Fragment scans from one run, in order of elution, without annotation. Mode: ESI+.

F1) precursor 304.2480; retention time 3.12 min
**strong (over 10%)** 55.0547; 69.0700; 111.1163; 199.1680
**weak (up to 10%)** 53.0023; 83.0851; 91.0542

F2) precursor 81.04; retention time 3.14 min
**strong (over 10%)** 53.9977; 54.0342
**weak (up to 10%)** 59.0773; 63.9127; 65.9932; 76.9173; 77.0236

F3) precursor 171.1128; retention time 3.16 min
**strong (over 10%)** 57.0577; 72.0444; 125.1075; 171.1132
**weak (up to 10%)** 55.0546; 84.0809; 89.0706; 108.0803; 112.0756; 142.0864

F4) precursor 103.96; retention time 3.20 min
**strong (over 10%)** 58.0655; 60.0809; 61.0397; 62.9818; 86.0596

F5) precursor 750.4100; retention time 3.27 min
**strong (over 10%)** 515.4116; 516.4120; 532.4365; 533.4404; 534.4471; 537.3995; 560.4729; 561.4691; 647.4599; 709.3755

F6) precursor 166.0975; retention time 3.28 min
**strong (over 10%)** 83.0606; 124.0866; 166.0973
**weak (up to 10%)** 73.0649; 98.9717; 107.0603; 125.0717; 149.0711

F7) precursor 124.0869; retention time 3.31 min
**strong (over 10%)** 83.0606; 124.0863
**weak (up to 10%)** 89.0132; 96.0442

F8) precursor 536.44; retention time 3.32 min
**strong (over 10%)** 55.0183; 56.0215; 89.0053; 91.0015; 91.0575; 117.0172; 143.0162; 144.0191; 145.0123; 146.0148

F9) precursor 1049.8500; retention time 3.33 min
**strong (over 10%)** 89.0054; 91.0014; 115.0212; 143.0161; 144.0192; 145.0124; 329.2131; 330.2174
**weak (up to 10%)** 161.0263; 331.2107

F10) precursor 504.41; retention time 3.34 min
**strong (over 10%)** 55.0183; 89.0054; 115.0214; 143.0162
**weak (up to 10%)** 158.9634; 224.8295; 410.6761

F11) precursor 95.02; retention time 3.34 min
**strong (over 10%)** 53.9977; 54.0342
**weak (up to 10%)** 67.0293

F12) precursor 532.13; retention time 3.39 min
**strong (over 10%)** 55.0182; 89.0053; 115.0213; 143.0162
**weak (up to 10%)** 57.0704; 61.0107; 73.0281; 105.0007; 161.0267; 329.2133

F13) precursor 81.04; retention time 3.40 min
**strong (over 10%)** 53.9977; 54.0342

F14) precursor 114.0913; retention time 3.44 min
**strong (over 10%)** 86.0604; 114.0911
**weak (up to 10%)** 69.0051; 69.0334; 69.0699; 72.9602; 96.0808

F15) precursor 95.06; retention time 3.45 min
**strong (over 10%)** 53.9977; 54.0342; 95.0609
**weak (up to 10%)** 67.0293; 68.0496

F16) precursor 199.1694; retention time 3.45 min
**strong (over 10%)** 53.0026; 55.0547; 69.0700; 111.1164
**weak (up to 10%)** 158.1548

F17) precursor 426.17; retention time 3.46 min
**strong (over 10%)** 152.0628; 173.0656; 180.0814; 181.0845; 191.0680; 205.0762; 206.0802; 207.0909; 208.0955; 380.1503

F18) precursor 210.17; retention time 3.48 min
**strong (over 10%)** 59.0494; 117.0907; 168.0782; 193.1450
**weak (up to 10%)** 57.0340; 58.0625; 75.0264; 139.1232; 150.0653

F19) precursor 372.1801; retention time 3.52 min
**strong (over 10%)** 65.0387; 83.0492; 91.0543; 119.0496; 219.1023
**weak (up to 10%)** 55.0546; 105.0701; 235.0963

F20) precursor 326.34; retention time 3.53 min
**strong (over 10%)** 64.9274; 189.8816; 191.8800; 280.8093; 303.8259; 326.3415
**weak (up to 10%)** 57.0700; 62.9292; 98.9838; 186.1847

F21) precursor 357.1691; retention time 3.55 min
**strong (over 10%)** 65.0387; 91.0542; 119.0495
**weak (up to 10%)** 55.0546; 67.0543; 83.0491; 109.0655; 237.1127

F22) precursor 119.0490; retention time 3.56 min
**strong (over 10%)** 65.0386; 91.0542; 119.0494
**weak (up to 10%)** 60.9416; 109.0644

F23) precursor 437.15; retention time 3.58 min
**strong (over 10%)** 152.0621; 165.0705; 180.0813; 190.0660; 192.0656; 205.0767; 206.0826; 207.0911; 235.0959; 391.1324

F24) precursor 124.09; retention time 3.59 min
**strong (over 10%)** 83.0606; 124.0866
**weak (up to 10%)** 72.0212; 96.0442

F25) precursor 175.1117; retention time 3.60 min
**strong (over 10%)** 65.0386; 91.0542; 119.0496; 175.1115
**weak (up to 10%)** 105.0701; 131.0859

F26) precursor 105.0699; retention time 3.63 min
**strong (over 10%)** 53.0389; 79.0546; 103.0545; 105.0702
**weak (up to 10%)** 95.0494; 101.0761

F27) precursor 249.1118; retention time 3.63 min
**strong (over 10%)** 65.0386; 91.0544; 95.0496; 113.0601; 119.0496; 161.0966
**weak (up to 10%)** 67.0543; 83.0491; 93.0699; 249.1129

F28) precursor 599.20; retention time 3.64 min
**strong (over 10%)** 152.0617; 165.0701; 178.0789; 190.0660; 191.0736; 192.0801; 205.0768; 207.0910; 261.1032; 383.1274

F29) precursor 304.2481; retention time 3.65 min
**strong (over 10%)** 55.0547; 69.0700; 111.1164; 199.1681
**weak (up to 10%)** 53.0028; 71.0491; 83.0857

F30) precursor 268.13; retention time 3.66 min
**strong (over 10%)** 92.0579; 98.9838; 119.0495; 120.0527
**weak (up to 10%)** 65.0386; 91.0543; 93.0699; 116.9945

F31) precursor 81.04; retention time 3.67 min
**strong (over 10%)** 53.9978; 54.0343

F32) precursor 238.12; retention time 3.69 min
**strong (over 10%)** 64.9275; 92.0573; 119.0498; 120.0527; 191.8782; 214.8946
**weak (up to 10%)** 65.0386; 91.0544; 173.8680

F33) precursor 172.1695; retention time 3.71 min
**strong (over 10%)** 60.0448; 116.1065; 130.1587; 172.1691
**weak (up to 10%)** 53.0022; 57.0702; 62.9292; 74.0963; 107.9505; 121.9666

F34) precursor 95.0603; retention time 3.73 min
**strong (over 10%)** 53.9978; 54.0343; 95.0602
**weak (up to 10%)** 67.0294; 67.0544

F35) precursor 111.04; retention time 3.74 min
**strong (over 10%)** 55.0547; 69.0700
**weak (up to 10%)** 53.0026; 83.0607

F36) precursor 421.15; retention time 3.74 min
**strong (over 10%)** 152.0621; 165.0709; 180.0809; 190.0658; 192.0844; 205.0765; 206.0826; 207.0910; 235.0994; 339.1609

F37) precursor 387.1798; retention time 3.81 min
**strong (over 10%)** 79.0544; 91.0543; 105.0701; 119.0496; 121.0645
**weak (up to 10%)** 53.0389; 69.0335; 93.0699; 95.0486; 103.0544

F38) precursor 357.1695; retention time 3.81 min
**strong (over 10%)** 65.0387; 91.0543; 119.0496
**weak (up to 10%)** 67.0543; 83.0491; 105.0701; 109.0643

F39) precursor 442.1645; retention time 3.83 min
**strong (over 10%)** 152.0622; 180.0810; 181.0847; 191.0687; 205.0763; 206.0799; 207.0914; 208.0955; 236.1011; 378.1401

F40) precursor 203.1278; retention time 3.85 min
**strong (over 10%)** 59.0493; 87.0441; 101.0598; 111.0443; 185.1172
**weak (up to 10%)** 55.0546; 57.0700; 129.0543; 142.0769; 158.1530

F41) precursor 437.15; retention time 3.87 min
**strong (over 10%)** 72.9838; 144.9512; 145.9544; 152.0620; 165.0707; 180.0810; 190.0652; 205.0763; 206.0832; 207.0908

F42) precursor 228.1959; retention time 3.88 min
**strong (over 10%)** 55.0547; 67.0543; 79.0544; 81.0696; 83.0858; 95.0855; 97.1010; 109.1011; 175.1489; 193.1603

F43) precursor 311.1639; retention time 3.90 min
**strong (over 10%)** 65.0387; 91.0542; 105.0701; 119.0495; 131.0857; 142.0784; 157.1015; 175.1114
**weak (up to 10%)** 141.0702; 189.8822

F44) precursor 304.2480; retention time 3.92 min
**strong (over 10%)** 55.0546; 69.0699; 111.1173; 199.1680
**weak (up to 10%)** 53.0026; 83.0858

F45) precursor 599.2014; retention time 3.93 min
**strong (over 10%)** 152.0618; 165.0706; 171.0685; 178.0789; 190.0656; 191.0729; 192.0804; 207.0920; 261.1011; 383.1198

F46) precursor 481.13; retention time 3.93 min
**strong (over 10%)** 72.9839; 144.9514; 436.0688
**weak (up to 10%)** 130.0656; 199.9923; 231.1134; 318.1089

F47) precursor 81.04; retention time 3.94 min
**strong (over 10%)** 53.9977; 54.0342

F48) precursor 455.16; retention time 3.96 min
**strong (over 10%)** 74.9809; 144.9515; 146.9482; 207.0912; 438.0714
**weak (up to 10%)** 130.0655; 205.0767; 223.0871; 231.1133; 235.0962

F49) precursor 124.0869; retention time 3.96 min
**strong (over 10%)** 83.0606; 124.0865
**weak (up to 10%)** 80.0497; 96.0442

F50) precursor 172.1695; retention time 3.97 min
**strong (over 10%)** 57.0701; 60.0448; 116.1067; 130.1585; 172.1691
**weak (up to 10%)** 53.0026; 70.0326; 74.0963; 151.0535

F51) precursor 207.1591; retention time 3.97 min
**strong (over 10%)** 59.0495; 73.0649; 89.0596
**weak (up to 10%)** 53.0026; 55.0546; 57.0700; 124.0866; 131.1072; 133.0857; 165.1129

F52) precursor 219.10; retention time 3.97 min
**strong (over 10%)** 65.0386; 83.0491; 91.0542; 119.0494
**weak (up to 10%)** 55.0546; 67.0543; 107.0456; 109.1011; 145.1022; 219.1026

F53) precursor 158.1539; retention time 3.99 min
**strong (over 10%)** 57.0701; 102.0910; 158.1547
**weak (up to 10%)** 53.0026; 55.9467

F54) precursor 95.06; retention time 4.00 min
**strong (over 10%)** 53.9977; 54.0343; 95.0599

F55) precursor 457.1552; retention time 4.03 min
**strong (over 10%)** 146.9480; 148.9431; 152.0618; 180.0810; 190.0656; 205.0764; 206.0828; 207.0911; 223.0867; 235.0993

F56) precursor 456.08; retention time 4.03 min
**strong (over 10%)** 74.9808; 146.9480; 147.9522; 181.0843; 206.0800; 207.0917; 208.0954; 236.1009; 439.0737; 456.0794

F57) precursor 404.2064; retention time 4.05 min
**strong (over 10%)** 69.0335; 91.0542; 93.0699; 105.0701; 119.0496; 121.0645
**weak (up to 10%)** 53.0390; 79.0544; 129.0540; 147.0649

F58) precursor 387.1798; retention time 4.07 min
**strong (over 10%)** 79.0544; 91.0543; 105.0701; 119.0496
**weak (up to 10%)** 53.0389; 65.0387; 69.0335; 93.0699; 103.0545; 121.0645

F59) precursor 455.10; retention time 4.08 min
**strong (over 10%)** 146.9481; 152.0621; 180.0812; 190.0658; 205.0765; 206.0829; 207.0912; 223.0872; 235.0962; 347.1056

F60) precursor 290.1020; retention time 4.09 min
**strong (over 10%)** 115.0539; 143.0486; 201.0554
**weak (up to 10%)** 89.0387; 103.0544; 159.0451; 171.0430; 173.0597

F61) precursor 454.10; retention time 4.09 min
**strong (over 10%)** 72.9838; 144.9512; 145.9549; 437.0722
**weak (up to 10%)** 118.0650; 130.0653; 133.0754; 145.0750; 209.0926; 249.1237

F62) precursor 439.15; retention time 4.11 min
**strong (over 10%)** 152.0622; 165.0704; 180.0812; 190.0658; 192.0673; 192.0799; 205.0764; 206.0832; 207.0913; 235.0963

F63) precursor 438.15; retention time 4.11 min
**strong (over 10%)** 146.9479; 153.0677; 180.0807; 190.0655; 191.0685; 206.0800; 207.0913; 208.0951; 235.0991; 236.1010

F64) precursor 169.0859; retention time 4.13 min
**strong (over 10%)** 69.0335; 81.0697; 99.0801; 109.0644; 111.0442; 123.0806; 127.0749; 151.0763; 169.0849
**weak (up to 10%)** 85.0649

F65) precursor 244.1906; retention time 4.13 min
**strong (over 10%)** 55.0544; 69.0699; 81.0695; 83.0850; 93.0699; 95.0855; 226.1813
**weak (up to 10%)** 67.0543; 107.0855; 180.1753

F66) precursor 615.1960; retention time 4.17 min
**strong (over 10%)** 152.0624; 165.0705; 178.0788; 180.0811; 190.0656; 191.0736; 192.0801; 207.0910; 261.1010; 383.1196

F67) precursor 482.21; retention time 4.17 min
**strong (over 10%)** 152.0619; 153.0703; 178.0788; 180.0811; 190.0657; 192.0677; 205.0765; 206.0828; 207.0912; 235.0995

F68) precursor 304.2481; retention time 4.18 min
**strong (over 10%)** 55.0547; 69.0699; 111.1174; 199.1707
**weak (up to 10%)** 53.0027; 83.0857; 115.0537; 201.0560

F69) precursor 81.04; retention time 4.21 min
**strong (over 10%)** 53.9978; 54.0343
**weak (up to 10%)** 53.0389

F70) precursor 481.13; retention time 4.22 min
**strong (over 10%)** 72.9838; 144.9513; 436.0695
**weak (up to 10%)** 105.9418; 130.0656; 171.0923; 205.0768; 231.1134; 272.3011; 359.7061

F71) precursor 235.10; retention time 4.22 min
**strong (over 10%)** 62.9293; 187.8827; 188.8861; 210.8990; 211.9029
**weak (up to 10%)** 79.0544; 91.0543; 97.0230; 119.0497; 216.8562

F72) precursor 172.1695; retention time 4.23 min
**strong (over 10%)** 60.0448; 67.0545; 109.1011; 116.1068; 130.1585; 172.1692
**weak (up to 10%)** 53.0023; 57.0701; 81.0696; 107.9505

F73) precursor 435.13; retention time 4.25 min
**strong (over 10%)** 152.0622; 153.0703; 178.0767; 180.0812; 190.0659; 192.0677; 205.0766; 206.0832; 207.0913; 235.0963

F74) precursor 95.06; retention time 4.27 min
**strong (over 10%)** 53.9978; 54.0343; 95.0602
**weak (up to 10%)** 67.0288

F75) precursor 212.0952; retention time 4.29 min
**strong (over 10%)** 58.0656; 123.0108; 212.0957
**weak (up to 10%)** 53.0026; 59.0493; 72.0805; 88.0753; 90.0913; 168.0686; 170.0808

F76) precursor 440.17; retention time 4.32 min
**strong (over 10%)** 153.0653; 180.0812; 181.0846; 190.0654; 191.0688; 206.0798; 207.0913; 208.0954; 235.0992; 236.1010

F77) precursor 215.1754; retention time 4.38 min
**strong (over 10%)** 69.0699; 86.0960; 100.0754; 128.1070; 145.1336; 152.1032; 159.1499; 215.1753
**weak (up to 10%)** 156.1388; 197.0450

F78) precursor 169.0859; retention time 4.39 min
**strong (over 10%)** 69.0334; 81.0696; 85.0653; 99.0802; 109.0643; 111.0441; 123.0805; 127.0750; 151.0749; 169.0867

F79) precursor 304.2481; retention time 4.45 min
**strong (over 10%)** 55.0547; 69.0700; 84.0444; 111.1164; 130.0501; 199.1688
**weak (up to 10%)** 53.0024; 95.0854; 129.0654; 147.0768

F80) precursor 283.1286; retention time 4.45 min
**strong (over 10%)** 84.0444; 109.0644; 130.0500; 137.0592; 154.0861
**weak (up to 10%)** 57.0336; 94.0415; 129.0667; 147.0768; 178.0856

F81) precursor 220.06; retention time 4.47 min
**strong (over 10%)** 89.0389; 91.0545; 116.0502; 118.0653; 146.0605; 174.0554; 187.8830; 192.0650; 196.8828; 220.0594

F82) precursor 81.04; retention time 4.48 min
**strong (over 10%)** 53.9977; 54.0342

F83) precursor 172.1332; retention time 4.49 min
**strong (over 10%)** 55.0182; 55.0546; 60.0447; 62.9291; 67.0543; 97.0643; 107.9505; 109.1008; 116.1067; 130.1584

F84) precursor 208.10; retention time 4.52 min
**strong (over 10%)** 90.0547; 91.0542; 105.0701
**weak (up to 10%)** 65.0386; 103.0544; 120.0800; 148.0765; 149.0711; 162.0921; 190.0858

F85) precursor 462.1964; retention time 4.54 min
**strong (over 10%)** 135.0440; 139.0389; 153.0541; 209.1184; 251.1272; 269.1358
**weak (up to 10%)** 147.0800; 151.0746; 205.1211

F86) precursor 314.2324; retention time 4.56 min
**strong (over 10%)** 85.0284; 255.1570; 314.2319
**weak (up to 10%)** 57.0336; 60.0809; 67.0545; 69.0699; 84.0443; 130.0497; 153.1276

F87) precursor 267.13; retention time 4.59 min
**strong (over 10%)** 98.9838; 134.0961; 267.1333
**weak (up to 10%)** 84.0443; 84.0808; 91.0543; 116.9942; 161.1081; 162.0919; 239.1410

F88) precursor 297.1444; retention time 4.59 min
**strong (over 10%)** 84.0808; 120.0447; 134.0605; 134.0960; 146.0966; 150.0910; 192.1022; 237.1220; 239.1404; 255.1338

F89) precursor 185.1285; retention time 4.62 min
**strong (over 10%)** 70.0654; 98.0600; 125.1076; 126.0915; 185.1290
**weak (up to 10%)** 69.0334; 100.0754; 143.1185

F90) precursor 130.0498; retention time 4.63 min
**strong (over 10%)** 84.0445; 130.0501
**weak (up to 10%)** 56.0497; 82.9401

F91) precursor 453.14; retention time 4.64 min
**strong (over 10%)** 152.0623; 153.0703; 178.0788; 180.0812; 190.0660; 192.0668; 205.0767; 206.0832; 207.0914; 235.0963

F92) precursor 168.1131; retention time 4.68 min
**strong (over 10%)** 68.0496; 109.0762; 126.1022; 168.1133
**weak (up to 10%)** 67.0419; 82.0653; 95.0599; 97.0755; 150.1018

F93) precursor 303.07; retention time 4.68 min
**strong (over 10%)** 85.0286; 86.0315; 244.1607
**weak (up to 10%)** 57.0336; 57.0700; 60.0809; 71.0855; 303.0739

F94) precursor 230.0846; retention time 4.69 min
**strong (over 10%)** 106.0651; 121.0884; 126.0914; 136.0752; 152.0709; 167.0944; 168.0656; 185.1287
**weak (up to 10%)** 98.0599; 120.0803

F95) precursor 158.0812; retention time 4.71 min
**strong (over 10%)** 55.0548; 83.0492
**weak (up to 10%)** 98.0600; 98.0969; 102.0918; 112.0757; 117.1026; 140.1073; 143.0731; 158.0831

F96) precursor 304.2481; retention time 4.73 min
**strong (over 10%)** 55.0547; 69.0699; 85.0284; 111.1173; 199.1709
**weak (up to 10%)** 53.0027; 60.0810; 71.0491; 83.0857; 145.0509

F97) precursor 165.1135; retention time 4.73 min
**strong (over 10%)** 66.0340; 83.0606; 107.0601; 124.0864; 148.0865; 165.1127
**weak (up to 10%)** 101.0260; 133.9344; 136.9999

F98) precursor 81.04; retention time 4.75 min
**strong (over 10%)** 53.9977; 54.0342

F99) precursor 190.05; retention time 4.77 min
**strong (over 10%)** 89.0388; 110.0595; 116.0496; 162.0547; 190.0506
**weak (up to 10%)** 130.0247; 134.0609; 149.0228

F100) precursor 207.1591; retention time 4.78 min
**strong (over 10%)** 57.0700; 89.0594; 101.0963; 110.0607; 124.0866; 133.0857; 165.1129
**weak (up to 10%)** 55.0546; 107.0708; 151.0957

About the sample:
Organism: Homo sapiens
Instrument: Q Exactive
Material: urine
Clinical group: resistant hypertension patients
Extract: chloroform/methanol/water (1:3:1)
Method: pHILIC, Q Exactive, positive mode MS/MS
Smoking: ExSmoker
Title: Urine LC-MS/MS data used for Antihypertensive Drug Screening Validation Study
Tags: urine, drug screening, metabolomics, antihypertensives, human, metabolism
